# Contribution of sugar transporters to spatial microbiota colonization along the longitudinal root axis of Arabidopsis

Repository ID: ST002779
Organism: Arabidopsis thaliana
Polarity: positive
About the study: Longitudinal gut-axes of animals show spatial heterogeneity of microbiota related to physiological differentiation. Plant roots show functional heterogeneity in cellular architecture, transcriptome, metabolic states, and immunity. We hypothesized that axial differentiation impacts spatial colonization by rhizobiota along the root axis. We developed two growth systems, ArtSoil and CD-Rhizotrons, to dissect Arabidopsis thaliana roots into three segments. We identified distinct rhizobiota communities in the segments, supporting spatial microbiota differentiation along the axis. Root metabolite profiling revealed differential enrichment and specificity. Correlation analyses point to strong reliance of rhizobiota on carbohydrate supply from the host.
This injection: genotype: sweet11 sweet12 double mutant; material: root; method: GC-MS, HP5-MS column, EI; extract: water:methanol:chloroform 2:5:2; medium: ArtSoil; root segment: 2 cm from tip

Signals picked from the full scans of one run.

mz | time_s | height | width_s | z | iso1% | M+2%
160.0 | 427 | 4.0e5 | 2 | 1 | 16 | 25
86.0 | 427 | 3.4e5 | 2 | 1 | 13 | 15
72.1 | 427 | 2.8e5 | 2 | - | - | -
131.0 | 427 | 2.6e5 | 2 | - | - | -
100.0 | 427 | 2.6e5 | 2 | 1 | 12 | 22
89.0 | 427 | 2.5e5 | 2 | 1 | 10 | 5
103.0 | 427 | 2.2e5 | 2 | 1 | 13 | 14
205.1 | 427 | 2.0e5 | 2 | 1 | 19 | 10
190.1 | 427 | 1.9e5 | 2 | 1 | 19 | 8
174.0 | 427 | 1.3e5 | 2 | - | - | -
117.0 | 427 | 9.8e4 | 2 | - | - | -
132.1 | 427 | 9.2e4 | 2 | - | - | -
119.0 | 427 | 8.0e4 | 2 | 1 | 15 | 8
163.0 | 427 | 7.8e4 | 2 | 1 | 21 | 8
70.0 | 427 | 5.9e4 | 2 | - | - | -
130.0 | 427 | 5.1e4 | 2 | - | - | -
115.0 | 427 | 4.6e4 | 2 | - | - | -
66.0 | 427 | 3.6e4 | 2 | - | - | -
118.0 | 427 | 3.5e4 | 2 | - | - | -
175.0 | 427 | 3.1e4 | 2 | - | - | -
116.0 | 427 | 3.1e4 | 2 | - | - | -
61.0 | 427 | 2.4e4 | 2 | 1 | 7 | -
144.0 | 427 | 2.4e4 | 2 | - | - | -
71.1 | 427 | 2.0e4 | 2 | - | - | -
188.0 | 427 | 1.9e4 | 2 | - | - | -
158.0 | 427 | 1.9e4 | 2 | - | - | -
176.0 | 427 | 1.7e4 | 2 | - | - | -
155.0 | 429 | 5.8e4 | 2 | 1 | 15 | 6
355.1 | 429 | 4.0e4 | 1 | 1 | 35 | 24
267.0 | 429 | 3.3e4 | 2 | 1 | 27 | 18
71.1 | 432 | 1.8e4 | 1 | - | - | -
355.1 | 437 | 1.8e4 | 1 | 1 | 36 | 30
267.0 | 437 | 1.5e4 | 1 | 1 | 28 | 18
187.1 | 443 | 2.0e4 | 1 | 1 | 18 | 6
355.1 | 445 | 1.3e4 | 1 | 1 | 37 | 22
147.1 | 451 | 2.1e5 | 2 | 1 | 16 | 8
73.1 | 451 | 9.1e4 | 2 | 1 | 10 | -
249.0 | 451 | 1.6e4 | 1 | - | - | -
281.0 | 451 | 2.5e5 | 1 | 1 | 27 | 17
369.1 | 451 | 9.9e4 | 1 | 1 | 37 | 24
207.0 | 451 | 2.9e4 | 2 | 1 | 19 | 13
265.0 | 451 | 2.6e4 | 1 | 1 | 30 | -
241.0 | 453 | 2.5e4 | 1 | 1 | 17 | 9
132.1 | 460 | 2.9e5 | 1 | 1 | 12 | -
73.1 | 460 | 1.9e5 | 2 | 1 | 11 | -
89.0 | 460 | 3.6e4 | 1 | 1 | 12 | 8
228.1 | 475 | 2.3e5 | 1 | 1 | 13 | 4
73.1 | 475 | 1.6e5 | 1 | 1 | 10 | -
184.0 | 475 | 1.1e5 | 1 | 1 | 11 | 4
134.0 | 475 | 6.9e4 | 2 | 1 | 11 | 23
110.0 | 475 | 5.9e4 | 1 | 1 | 4 | -
77.0 | 475 | 4.4e4 | 2 | - | - | -
281.0 | 478 | 1.5e5 | 1 | 1 | 27 | 19
369.1 | 478 | 5.1e4 | 1 | 1 | 38 | 26
207.0 | 478 | 1.9e4 | 2 | 1 | 24 | 15
265.0 | 478 | 1.4e4 | 2 | 1 | 28 | 26
144.1 | 480 | 4.0e4 | 1 | 1 | 14 | 7
169.0 | 481 | 1.5e4 | 1 | - | - | -
169.0 | 484 | 1.5e4 | 1 | 1 | 19 | 8
147.1 | 490 | 2.3e5 | 2 | 1 | 16 | 8
281.0 | 490 | 1.9e5 | 1 | 1 | 29 | 18
73.1 | 490 | 7.7e4 | 2 | 1 | 12 | -
369.1 | 490 | 6.2e4 | 1 | 1 | 38 | 23
189.1 | 490 | 3.1e4 | 1 | 1 | 21 | 27
207.0 | 490 | 2.3e4 | 2 | 1 | 22 | 13
265.0 | 490 | 1.9e4 | 1 | 1 | 26 | 23
171.1 | 490 | 3.7e4 | 2 | 1 | 17 | 14
73.1 | 496 | 7.6e4 | 2 | 1 | 10 | -
117.1 | 496 | 4.7e4 | 1 | 1 | 13 | 9
116.0 | 496 | 2.1e4 | 1 | - | - | -
131.1 | 497 | 6.0e4 | 1 | 1 | 14 | 10
179.0 | 499 | 6.5e4 | 1 | 1 | 16 | 6
105.0 | 499 | 3.2e4 | 1 | 1 | 11 | -
135.0 | 499 | 3.1e4 | 1 | 1 | 17 | 6
110.0 | 500 | 1.9e4 | 2 | 1 | 5 | 2
201.1 | 508 | 4.0e4 | 1 | 1 | 18 | 5
117.0 | 508 | 2.4e4 | 1 | 1 | 13 | 7
131.1 | 510 | 2.4e4 | 2 | - | - | -
84.1 | 511 | 1.8e4 | 2 | - | - | -
174.1 | 514 | 5.3e4 | 1 | 1 | 20 | 8
218.1 | 519 | 2.6e4 | 1 | 1 | 25 | 12
73.1 | 519 | 9.6e5 | 1 | 1 | 9 | 9
147.0 | 519 | 2.9e5 | 2 | 1 | 17 | 10
133.0 | 519 | 2.4e5 | 1 | - | - | -
205.1 | 519 | 1.3e5 | 1 | 1 | 22 | -
135.0 | 519 | 8.6e4 | 1 | 1 | 12 | -
131.0 | 519 | 7.0e4 | 1 | - | - | -
189.0 | 519 | 5.6e4 | 1 | 1 | 23 | -
117.0 | 519 | 5.0e4 | 1 | 1 | 14 | -
151.0 | 519 | 5.0e4 | 1 | 1 | 12 | 14
134.0 | 519 | 4.5e4 | 1 | - | - | -
103.0 | 519 | 4.4e4 | 2 | - | - | -
115.0 | 519 | 3.6e4 | 1 | - | - | -
119.0 | 519 | 3.4e4 | 1 | - | - | -
177.0 | 519 | 2.9e4 | 1 | - | - | -
137.0 | 519 | 2.6e4 | 1 | 1 | 12 | 10
164.9 | 519 | 2.1e4 | 1 | - | - | -
121.0 | 519 | 2.1e4 | 1 | 1 | 11 | 27
105.0 | 519 | 1.7e4 | 1 | - | - | -
299.1 | 519 | 6.3e6 | 1 | 1 | 28 | 15
